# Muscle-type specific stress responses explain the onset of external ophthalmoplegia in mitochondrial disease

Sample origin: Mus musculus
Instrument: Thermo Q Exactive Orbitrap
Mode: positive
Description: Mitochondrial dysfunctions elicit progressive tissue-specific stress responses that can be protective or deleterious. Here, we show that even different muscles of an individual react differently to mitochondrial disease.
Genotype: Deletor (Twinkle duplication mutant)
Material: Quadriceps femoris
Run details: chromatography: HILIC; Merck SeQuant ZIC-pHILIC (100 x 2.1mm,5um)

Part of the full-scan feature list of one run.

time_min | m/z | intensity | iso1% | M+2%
8.06 | 56.050 | 2.6e5 | - | -
8.06 | 140.878 | 2.5e5 | - | -
8.06 | 329.174 | 2.3e5 | - | -
8.06 | 150.059 | 2.0e5 | - | -
8.06 | 73.078 | 1.9e5 | - | -
8.06 | 178.024 | 1.9e5 | - | -
8.08 | 262.069 | 1.5e6 | 11 | -
8.08 | 118.082 | 1.3e6 | - | -
8.08 | 118.090 | 1.0e6 | 14 | 78
8.08 | 249.965 | 1.0e6 | - | -
8.08 | 193.998 | 8.3e5 | - | -
8.08 | 164.074 | 6.8e5 | - | -
8.08 | 206.102 | 6.8e5 | - | -
8.08 | 198.124 | 5.1e5 | - | -
8.08 | 118.092 | 5.0e5 | - | -
8.08 | 300.812 | 5.0e5 | - | -
8.08 | 118.052 | 4.9e5 | - | -
8.08 | 55.055 | 4.7e5 | - | -
8.08 | 331.910 | 4.0e5 | - | -
8.08 | 214.099 | 2.0e5 | - | -
8.08 | 196.097 | 1.6e5 | - | -
8.10 | 73.084 | 1.6e6 | - | -
8.10 | 176.128 | 1.2e6 | - | -
8.10 | 184.064 | 1.2e6 | - | -
8.10 | 176.867 | 5.5e5 | - | -
8.10 | 159.113 | 5.4e5 | - | -
8.10 | 118.093 | 2.9e5 | - | -
8.10 | 293.954 | 2.7e5 | - | -
8.10 | 118.078 | 2.2e5 | - | -
8.10 | 251.963 | 2.0e5 | - | -
8.10 | 195.088 | 1.9e5 | - | -
8.10 | 134.081 | 1.9e5 | - | -
8.10 | 142.875 | 1.9e5 | - | -
8.10 | 431.866 | 1.7e5 | - | -
8.10 | 174.896 | 1.4e5 | - | -
8.10 | 300.025 | 1.4e5 | - | -
8.12 | 102.091 | 1.0e6 | - | -
8.12 | 222.020 | 2.8e5 | - | -
8.14 | 94.926 | 2.2e5 | - | -
8.14 | 210.089 | 1.4e5 | - | -
8.16 | 84.081 | 5.6e5 | - | -
8.16 | 352.171 | 2.8e5 | - | -
8.16 | 140.918 | 2.8e5 | - | -
8.16 | 261.145 | 2.3e5 | - | -
8.16 | 207.098 | 2.0e5 | - | -
8.18 | 213.099 | 2.0e6 | - | -
8.18 | 203.103 | 1.2e6 | - | -
8.18 | 244.129 | 9.3e5 | - | -
8.18 | 235.093 | 9.1e5 | - | -
8.18 | 103.050 | 7.8e5 | - | -
8.18 | 233.132 | 5.7e5 | - | -
8.18 | 227.969 | 5.0e5 | - | -
8.18 | 311.004 | 3.1e5 | - | -
8.18 | 170.048 | 2.2e5 | - | -
8.18 | 188.103 | 2.1e5 | - | -
8.18 | 265.925 | 1.9e5 | - | -
8.18 | 204.098 | 1.8e5 | - | -
8.18 | 186.076 | 1.7e5 | - | -
8.18 | 209.154 | 1.7e5 | - | -
8.18 | 247.129 | 1.6e5 | - | -
8.18 | 135.030 | 1.6e5 | - | -
8.18 | 260.197 | 1.6e5 | - | -
8.18 | 178.865 | 1.6e5 | - | -
8.20 | 252.119 | 2.4e5 | - | -
8.22 | 147.077 | 1.9e5 | - | -
8.24 | 74.096 | 2.8e6 | - | -
8.24 | 59.061 | 1.3e6 | - | -
8.24 | 378.133 | 7.3e5 | 22 | -
8.24 | 330.202 | 5.1e5 | 23 | -
8.24 | 222.824 | 4.2e5 | - | -
8.24 | 132.077 | 3.5e5 | - | -
8.24 | 70.065 | 3.0e5 | - | -
8.24 | 192.123 | 2.6e5 | - | -
8.24 | 176.861 | 1.5e5 | - | -
8.26 | 298.814 | 1.9e6 | - | -
8.26 | 215.139 | 1.2e6 | - | -
8.26 | 222.113 | 8.5e5 | 16 | -
8.26 | 236.099 | 5.6e5 | - | -
8.26 | 216.123 | 5.2e5 | - | -
8.26 | 166.073 | 5.2e5 | - | -
8.26 | 277.095 | 4.5e5 | - | -
8.26 | 158.154 | 4.2e5 | - | -
8.26 | 248.124 | 3.8e5 | - | -
8.26 | 229.140 | 3.2e5 | - | -
8.26 | 286.176 | 2.8e5 | - | -
8.26 | 398.770 | 2.7e5 | - | -
8.26 | 234.866 | 2.6e5 | - | -
8.26 | 176.888 | 2.5e5 | - | -
8.26 | 288.203 | 2.5e5 | - | -
8.26 | 180.878 | 2.5e5 | - | -
8.26 | 224.821 | 2.4e5 | - | -
8.26 | 203.184 | 2.2e5 | - | -
8.26 | 204.028 | 2.1e5 | - | -
8.26 | 178.865 | 2.1e5 | - | -
8.26 | 168.066 | 2.1e5 | - | -
8.26 | 416.089 | 2.0e5 | - | -
8.26 | 141.582 | 1.9e5 | - | -
8.26 | 356.778 | 1.9e5 | - | -
8.26 | 156.042 | 1.7e5 | - | -
8.26 | 231.099 | 1.6e5 | - | -
